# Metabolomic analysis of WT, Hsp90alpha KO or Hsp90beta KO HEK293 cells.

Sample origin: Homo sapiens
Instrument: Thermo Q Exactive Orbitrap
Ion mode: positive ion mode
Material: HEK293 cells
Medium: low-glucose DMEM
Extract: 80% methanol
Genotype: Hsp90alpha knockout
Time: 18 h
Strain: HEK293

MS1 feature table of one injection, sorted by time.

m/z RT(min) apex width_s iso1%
146.833 10.26 9.5e4 14 -
606.060 10.26 6.3e4 9 -
72.044 10.26 6.1e4 14 -
99.710 10.26 5.8e4 8 -
253.648 10.26 5.0e4 8 -
391.053 10.28 3.6e5 15 -
448.050 10.28 3.5e5 18 -
393.050 10.28 3.4e5 15 -
86.060 10.28 2.8e5 26 -
85.052 10.28 1.8e5 11 -
450.047 10.28 1.7e5 7 -
265.261 10.28 8.8e4 8 -
119.363 10.28 5.0e4 9 -
252.107 10.30 3.2e5 13 -
590.113 10.30 2.4e5 13 -
130.061 10.30 2.0e5 9 -
394.146 10.30 1.9e5 5 -
442.059 10.30 1.8e5 13 -
607.058 10.30 1.7e5 13 -
658.066 10.30 1.6e5 7 -
344.041 10.30 1.3e5 12 -
75.031 10.30 1.1e5 13 -
79.672 10.30 6.2e4 5 -
115.123 10.30 4.9e4 12 -
285.047 10.32 3.7e5 17 -
497.059 10.32 2.8e5 14 -
554.056 10.32 2.8e5 14 -
287.043 10.32 2.8e5 12 -
130.040 10.32 2.4e5 12 -
660.063 10.32 2.1e5 11 -
181.037 10.32 2.1e5 14 -
144.982 10.32 1.9e5 38 -
79.228 10.32 1.8e5 8 -
605.062 10.32 1.6e5 8 -
365.112 10.32 1.6e5 8 -
232.043 10.32 4.9e4 9 -
721.054 10.34 3.9e5 17 -
552.059 10.34 3.4e5 14 -
553.058 10.34 3.4e5 15 -
87.044 10.34 2.8e5 15 -
274.092 10.34 2.7e5 12 -
550.062 10.34 2.0e5 13 -
555.055 10.34 1.9e5 15 -
79.006 10.34 1.8e5 12 -
556.053 10.34 1.6e5 9 -
394.159 10.34 1.3e5 7 -
872.077 10.34 1.3e5 5 80
130.082 10.34 1.1e5 11 -
795.058 10.34 6.8e4 12 -
499.056 10.36 3.4e5 17 -
710.070 10.36 2.8e5 12 -
310.113 10.36 2.5e5 12 -
283.049 10.36 2.3e5 14 -
147.095 10.36 2.2e5 8 -
389.055 10.36 1.5e5 12 -
395.047 10.36 1.3e5 14 -
662.058 10.36 1.2e5 7 -
648.061 10.36 1.1e5 9 -
97.040 10.36 9.0e4 4 -
551.061 10.38 2.3e5 9 -
501.051 10.38 1.9e5 12 -
79.228 10.38 1.8e5 7 -
79.450 10.38 1.4e5 12 -
166.097 10.38 1.3e5 13 -
391.193 10.38 1.3e5 13 -
161.092 10.38 1.1e5 15 -
200.007 10.38 8.8e4 15 -
723.052 10.38 8.5e4 12 -
78.784 10.38 6.9e4 8 -
323.472 10.38 6.8e4 9 -
198.010 10.40 2.8e5 19 -
101.060 10.40 2.0e5 20 -
292.102 10.40 1.6e5 8 -
313.123 10.40 1.3e5 7 -
156.984 10.40 9.1e4 11 -
180.086 10.40 8.8e4 7 -
260.114 10.40 8.5e4 19 -
130.067 10.40 8.3e4 11 -
609.053 10.40 8.0e4 9 -
289.041 10.40 7.3e4 13 -
135.067 10.42 1.8e5 5 -
96.044 10.42 1.3e5 32 -
503.049 10.42 1.2e5 13 -
295.000 10.42 1.1e5 6 -
545.029 10.42 1.1e5 7 -
94.052 10.42 9.0e4 12 -
525.044 10.42 8.4e4 8 -
110.060 10.42 7.4e4 26 -
420.014 10.44 2.1e5 9 -
100.076 10.44 2.0e5 26 -
189.030 10.44 2.0e5 13 -
273.018 10.44 1.7e5 11 -
168.043 10.44 1.7e5 8 -
451.083 10.44 1.4e5 6 -
330.009 10.44 1.2e5 8 -
495.062 10.44 1.1e5 13 -
211.012 10.44 1.0e5 8 -
230.045 10.44 8.8e4 9 -
150.000 10.44 8.5e4 7 -
147.031 10.44 8.0e4 8 -
656.068 10.44 7.1e4 12 -
202.122 10.44 6.9e4 7 -
72.081 10.46 3.1e5 8 -
170.050 10.46 3.0e5 7 -
365.104 10.46 2.3e5 8 -
130.123 10.46 1.4e5 30 -
172.097 10.46 1.0e5 23 -
109.084 10.46 1.0e5 297 -
230.140 10.46 1.0e5 24 -
146.980 10.46 8.2e4 29 -
141.066 10.46 7.8e4 28 -
142.087 10.46 7.1e4 6 -
419.087 10.46 6.7e4 6 -
163.978 10.46 6.6e4 6 -
418.155 10.46 3.7e4 5 -
87.055 10.48 2.6e5 10 -
310.120 10.48 1.8e5 7 -
295.072 10.48 1.8e5 7 -
300.138 10.48 1.7e5 12 -
195.088 10.48 1.4e5 27 -
147.058 10.48 1.4e5 6 -
246.022 10.48 1.3e5 12 -
151.071 10.48 1.3e5 7 -
116.034 10.48 1.2e5 11 -
136.076 10.48 1.2e5 17 -
150.058 10.48 1.1e5 12 -
191.040 10.48 1.0e5 6 -
157.061 10.48 1.0e5 5 -
123.100 10.48 9.2e4 19 -
204.134 10.48 9.0e4 12 -
329.193 10.48 8.7e4 11 -
233.066 10.48 7.8e4 6 -
387.198 10.48 7.8e4 7 -
258.075 10.48 7.7e4 7 -
405.104 10.48 7.7e4 6 -
173.092 10.48 7.5e4 8 -
185.032 10.48 7.5e4 12 -
203.049 10.48 4.3e4 10 -
272.091 10.48 3.7e4 7 -
227.223 10.48 3.1e4 10 -
914.145 10.50 2.2e5 8 40
333.176 10.50 2.1e5 14 -
335.070 10.50 2.1e5 11 -
118.069 10.50 2.0e5 13 -
136.071 10.50 1.8e5 10 -
152.049 10.50 1.8e5 13 -
279.128 10.50 1.7e5 15 -
77.036 10.50 1.7e5 13 -
325.127 10.50 1.5e5 7 -
119.073 10.50 1.4e5 11 -
156.070 10.50 1.3e5 15 -
542.068 10.50 1.2e5 14 -
288.119 10.50 1.2e5 12 -
158.081 10.50 1.2e5 21 -
147.038 10.50 1.2e5 7 -
317.054 10.50 1.2e5 6 -
132.071 10.50 1.2e5 7 -
105.074 10.50 1.2e5 25 -
800.122 10.50 1.2e5 13 70
206.077 10.50 1.0e5 20 -
290.123 10.50 1.0e5 15 -
154.097 10.50 9.9e4 20 -
963.279 10.50 9.8e4 11 -
143.081 10.50 9.5e4 18 -
235.634 10.50 9.5e4 6 -
151.048 10.50 9.1e4 5 -
134.058 10.50 8.7e4 11 -
936.126 10.50 8.1e4 14 -
399.075 10.50 7.8e4 5 -
314.134 10.50 7.6e4 13 -
114.479 10.50 3.3e4 11 -
130.061 10.52 3.4e5 8 -
811.112 10.52 3.1e5 15 40
222.055 10.52 2.9e5 26 -
182.081 10.52 1.1e5 19 -
554.184 10.52 7.3e4 8 -
919.160 10.52 3.4e4 7 -
368.156 10.54 1.3e5 12 -
202.180 10.54 1.2e5 20 -
794.146 10.54 1.2e5 13 -
295.095 10.54 1.0e5 11 -
738.616 10.54 9.9e4 10 -
748.605 10.54 9.7e4 6 77
146.081 10.54 9.4e4 10 -
74.346 10.54 7.1e4 7 -
126.066 10.54 6.8e4 23 -
213.142 10.54 6.6e4 18 -
234.077 10.54 6.0e4 8 -
333.564 10.56 1.8e5 7 45
673.145 10.56 1.7e5 14 -
833.165 10.56 1.6e5 12 -
691.114 10.56 1.6e5 18 -
246.156 10.56 1.5e5 14 -
170.092 10.56 1.3e5 12 -
73.901 10.56 1.1e5 6 -
210.089 10.56 9.9e4 13 -
266.123 10.56 9.3e4 11 -
115.095 10.56 9.3e4 8 -
198.089 10.56 8.9e4 18 -
189.087 10.56 7.6e4 19 -
